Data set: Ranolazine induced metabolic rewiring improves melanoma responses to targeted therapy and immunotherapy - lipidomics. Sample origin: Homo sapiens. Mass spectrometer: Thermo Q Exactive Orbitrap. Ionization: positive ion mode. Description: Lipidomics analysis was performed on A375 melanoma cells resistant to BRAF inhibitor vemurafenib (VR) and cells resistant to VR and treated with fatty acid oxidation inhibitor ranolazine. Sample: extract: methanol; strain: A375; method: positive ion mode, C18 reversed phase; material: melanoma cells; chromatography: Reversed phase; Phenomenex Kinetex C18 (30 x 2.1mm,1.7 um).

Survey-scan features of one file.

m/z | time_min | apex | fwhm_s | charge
258.280 | 1.57 | 3.6e4 | 26 | -
544.338 | 1.57 | 3.6e4 | 5 | -
380.338 | 1.57 | 2.8e4 | 13 | -
142.123 | 1.57 | 2.7e4 | 78 | -
363.311 | 1.57 | 2.6e4 | 14 | -
480.346 | 1.59 | 3.0e5 | 7 | 1
434.340 | 1.59 | 2.9e5 | 7 | 1
285.207 | 1.59 | 2.4e5 | 7 | -
299.222 | 1.59 | 1.6e5 | 9 | -
677.381 | 1.59 | 6.5e4 | 4 | -
301.201 | 1.59 | 5.6e4 | 8 | -
186.149 | 1.59 | 3.6e4 | 82 | -
658.511 | 1.59 | 3.5e4 | 13 | -
313.202 | 1.59 | 3.5e4 | 10 | -
476.305 | 1.59 | 3.0e4 | 34 | -
374.254 | 1.59 | 2.2e4 | 21 | -
202.181 | 1.59 | 1.8e4 | 9 | -
271.191 | 1.61 | 2.9e5 | 7 | -
388.318 | 1.61 | 1.3e5 | 5 | -
320.280 | 1.61 | 1.1e5 | 4 | -
172.133 | 1.61 | 1.0e5 | 151 | -
341.209 | 1.61 | 1.0e5 | 5 | -
445.195 | 1.61 | 9.6e4 | 5 | -
287.186 | 1.61 | 6.7e4 | 4 | -
570.458 | 1.61 | 6.4e4 | 22 | -
211.206 | 1.61 | 5.5e4 | 5 | -
299.186 | 1.61 | 5.4e4 | 7 | -
614.484 | 1.61 | 4.1e4 | 25 | -
215.165 | 1.61 | 3.3e4 | 27 | -
455.386 | 1.61 | 3.2e4 | 33 | -
347.218 | 1.61 | 3.0e4 | 9 | -
379.321 | 1.61 | 2.9e4 | 29 | -
179.143 | 1.61 | 2.8e4 | 78 | -
188.128 | 1.61 | 2.7e4 | 21 | -
591.351 | 1.61 | 2.7e4 | 8 | -
407.277 | 1.61 | 2.7e4 | 25 | -
283.191 | 1.61 | 2.7e4 | 33 | -
551.355 | 1.61 | 2.6e4 | 7 | -
509.308 | 1.61 | 2.4e4 | 12 | -
430.281 | 1.61 | 2.3e4 | 16 | -
332.207 | 1.61 | 2.3e4 | 31 | -
369.264 | 1.61 | 2.3e4 | 9 | -
535.360 | 1.61 | 2.3e4 | 14 | -
281.138 | 1.61 | 2.1e4 | 12 | -
207.175 | 1.61 | 2.1e4 | 33 | -
462.290 | 1.61 | 2.1e4 | 25 | -
257.175 | 1.63 | 2.8e5 | 5 | -
427.268 | 1.63 | 2.3e5 | 10 | 1
443.241 | 1.63 | 7.7e4 | 12 | -
463.338 | 1.63 | 5.8e4 | 9 | -
153.128 | 1.63 | 2.8e4 | 66 | -
381.263 | 1.63 | 2.7e4 | 9 | -
165.128 | 1.63 | 2.6e4 | 75 | -
515.299 | 1.63 | 2.5e4 | 10 | -
390.213 | 1.63 | 2.2e4 | 20 | -
234.134 | 1.63 | 2.0e4 | 75 | -
243.160 | 1.66 | 2.1e5 | 5 | -
526.432 | 1.66 | 7.7e4 | 28 | 1
510.357 | 1.66 | 7.7e4 | 7 | -
383.316 | 1.66 | 7.3e4 | 5 | -
259.155 | 1.66 | 6.1e4 | 7 | -
371.280 | 1.66 | 5.5e4 | 13 | -
241.180 | 1.66 | 2.7e4 | 79 | -
308.186 | 1.66 | 2.6e4 | 55 | -
341.159 | 1.66 | 2.2e4 | 17 | -
246.170 | 1.66 | 2.2e4 | 65 | -
193.159 | 1.66 | 2.0e4 | 34 | -
336.327 | 1.68 | 2.9e5 | 5 | 1
229.144 | 1.68 | 1.8e5 | 8 | -
412.391 | 1.68 | 1.0e5 | 4 | -
482.406 | 1.68 | 9.6e4 | 21 | -
360.363 | 1.68 | 5.9e4 | 17 | -
245.139 | 1.68 | 5.6e4 | 12 | -
219.091 | 1.68 | 3.8e4 | 62 | -
307.264 | 1.68 | 3.0e4 | 43 | -
626.236 | 1.68 | 2.6e4 | 12 | -
316.212 | 1.68 | 2.5e4 | 73 | -
377.327 | 1.68 | 2.4e4 | 12 | -
604.387 | 1.68 | 1.9e4 | 64 | -
463.131 | 1.70 | 6.3e4 | 5 | -
297.083 | 1.70 | 6.1e4 | 28 | -
506.362 | 1.70 | 5.0e4 | 12 | -
359.316 | 1.70 | 2.7e4 | 12 | -
167.143 | 1.70 | 2.6e4 | 78 | -
173.082 | 1.70 | 2.6e4 | 70 | -
254.175 | 1.70 | 2.2e4 | 8 | -
136.112 | 1.70 | 2.2e4 | 78 | -
133.102 | 1.70 | 2.0e4 | 25 | -
352.322 | 1.72 | 9.5e4 | 7 | -
410.375 | 1.72 | 8.9e4 | 5 | -
251.047 | 1.72 | 5.4e4 | 25 | -
394.354 | 1.72 | 3.6e4 | 16 | -
418.280 | 1.72 | 2.5e4 | 13 | -
252.160 | 1.72 | 2.3e4 | 68 | -
372.102 | 1.72 | 2.1e4 | 10 | -
211.144 | 1.72 | 2.1e4 | 72 | -
464.315 | 1.74 | 1.3e5 | 4 | -
250.087 | 1.74 | 3.9e4 | 13 | -
429.260 | 1.74 | 3.7e4 | 50 | -
132.143 | 1.74 | 3.0e4 | 55 | -
472.328 | 1.74 | 2.3e4 | 7 | -
441.321 | 1.74 | 2.2e4 | 8 | -
249.149 | 1.74 | 2.0e4 | 10 | -
650.440 | 1.76 | 3.6e4 | 12 | -
628.501 | 1.76 | 3.3e4 | 9 | -
299.259 | 1.79 | 1.1e5 | 50 | -
339.251 | 1.79 | 9.8e4 | 5 | -
427.390 | 1.79 | 4.9e4 | 5 | -
584.473 | 1.79 | 4.9e4 | 13 | -
413.266 | 1.79 | 2.2e4 | 8 | -
540.447 | 1.81 | 7.3e4 | 15 | -
402.286 | 1.81 | 2.9e4 | 31 | -
208.134 | 1.81 | 2.3e4 | 75 | -
440.385 | 1.81 | 2.2e4 | 7 | -
436.356 | 1.83 | 1.7e5 | 5 | 1
312.363 | 1.83 | 1.1e5 | 13 | -
496.421 | 1.83 | 7.6e4 | 17 | -
344.244 | 1.83 | 3.5e4 | 56 | -
135.117 | 1.83 | 2.4e4 | 75 | -
297.279 | 1.83 | 2.4e4 | 16 | -
395.316 | 1.83 | 2.3e4 | 12 | -
323.295 | 1.83 | 2.0e4 | 12 | -
430.390 | 1.85 | 1.8e5 | 13 | 1
452.395 | 1.85 | 8.1e4 | 15 | -
139.123 | 1.85 | 5.3e4 | 75 | -
139.095 | 1.85 | 4.0e4 | 75 | -
222.149 | 1.85 | 3.1e4 | 61 | -
432.296 | 1.85 | 2.7e4 | 44 | -
163.148 | 1.85 | 2.6e4 | 51 | -
408.369 | 1.87 | 3.9e4 | 5 | -
645.414 | 1.87 | 3.5e4 | 82 | -
256.264 | 1.89 | 2.6e5 | 22 | 1
543.344 | 1.89 | 1.9e5 | 6 | -
497.433 | 1.89 | 6.8e4 | 26 | -
685.578 | 1.92 | 3.1e5 | 5 | -
376.212 | 1.92 | 3.1e5 | 57 | 1
298.274 | 1.92 | 2.9e5 | 5 | -
413.276 | 1.92 | 2.4e5 | 13 | -
429.252 | 1.92 | 1.9e5 | 15 | 1
412.390 | 1.92 | 1.5e5 | 10 | -
311.295 | 1.92 | 1.5e5 | 54 | -
743.551 | 1.92 | 1.1e5 | 5 | -
255.232 | 1.92 | 1.1e5 | 141 | -
137.133 | 1.92 | 1.0e5 | 6 | -
376.320 | 1.92 | 9.9e4 | 8 | -
354.336 | 1.92 | 9.0e4 | 10 | -
297.243 | 1.92 | 8.5e4 | 99 | -
399.199 | 1.92 | 8.4e4 | 33 | -
403.194 | 1.92 | 8.3e4 | 34 | -
175.112 | 1.92 | 7.4e4 | 48 | -
565.334 | 1.92 | 7.1e4 | 47 | -
199.170 | 1.92 | 6.5e4 | 89 | -
487.302 | 1.92 | 6.5e4 | 52 | -
383.205 | 1.92 | 6.3e4 | 33 | -
323.147 | 1.92 | 6.2e4 | 30 | -
357.190 | 1.92 | 6.1e4 | 33 | -
237.222 | 1.92 | 6.0e4 | 25 | -
213.185 | 1.92 | 5.7e4 | 76 | -
483.272 | 1.92 | 5.6e4 | 19 | -
527.443 | 1.92 | 5.6e4 | 15 | -
309.279 | 1.92 | 5.6e4 | 37 | -
327.009 | 1.92 | 5.5e4 | 39 | -
267.232 | 1.92 | 5.5e4 | 57 | -
337.162 | 1.92 | 5.4e4 | 27 | -
457.292 | 1.92 | 5.4e4 | 35 | -
219.211 | 1.92 | 4.9e4 | 13 | -
173.118 | 1.92 | 4.7e4 | 34 | -
219.138 | 1.92 | 4.5e4 | 30 | -
345.190 | 1.92 | 4.5e4 | 14 | -
421.368 | 1.92 | 4.3e4 | 14 | -
125.599 | 1.94 | 2.2e5 | 5 | -
427.304 | 1.94 | 2.0e5 | 8 | -
797.485 | 1.94 | 1.9e5 | 5 | -
389.338 | 1.94 | 1.9e5 | 6 | -
762.503 | 1.94 | 1.9e5 | 5 | -
781.508 | 1.94 | 1.5e5 | 5 | -
759.530 | 1.94 | 1.4e5 | 6 | -
484.271 | 1.94 | 1.3e5 | 41 | -
493.313 | 1.94 | 1.2e5 | 53 | -
537.339 | 1.94 | 1.0e5 | 52 | -
194.118 | 1.94 | 1.0e5 | 136 | -
463.266 | 1.94 | 9.1e4 | 47 | -
348.071 | 1.94 | 8.4e4 | 5 | -
290.269 | 1.94 | 8.3e4 | 35 | -
495.329 | 1.94 | 7.5e4 | 34 | -
709.540 | 1.94 | 6.6e4 | 13 | -
509.345 | 1.94 | 6.5e4 | 5 | -
706.507 | 1.94 | 6.4e4 | 13 | -
243.123 | 1.94 | 6.4e4 | 33 | -
367.211 | 1.94 | 6.4e4 | 34 | -
377.196 | 1.94 | 6.0e4 | 16 | -
205.123 | 1.94 | 6.0e4 | 11 | -
455.298 | 1.94 | 6.0e4 | 9 | -
407.239 | 1.94 | 5.9e4 | 16 | -
433.291 | 1.94 | 5.7e4 | 15 | -
225.185 | 1.94 | 5.6e4 | 10 | -
253.216 | 1.94 | 5.5e4 | 97 | -
140.068 | 1.94 | 5.5e4 | 9 | -
401.265 | 1.94 | 5.4e4 | 23 | -
269.211 | 1.94 | 5.4e4 | 122 | -
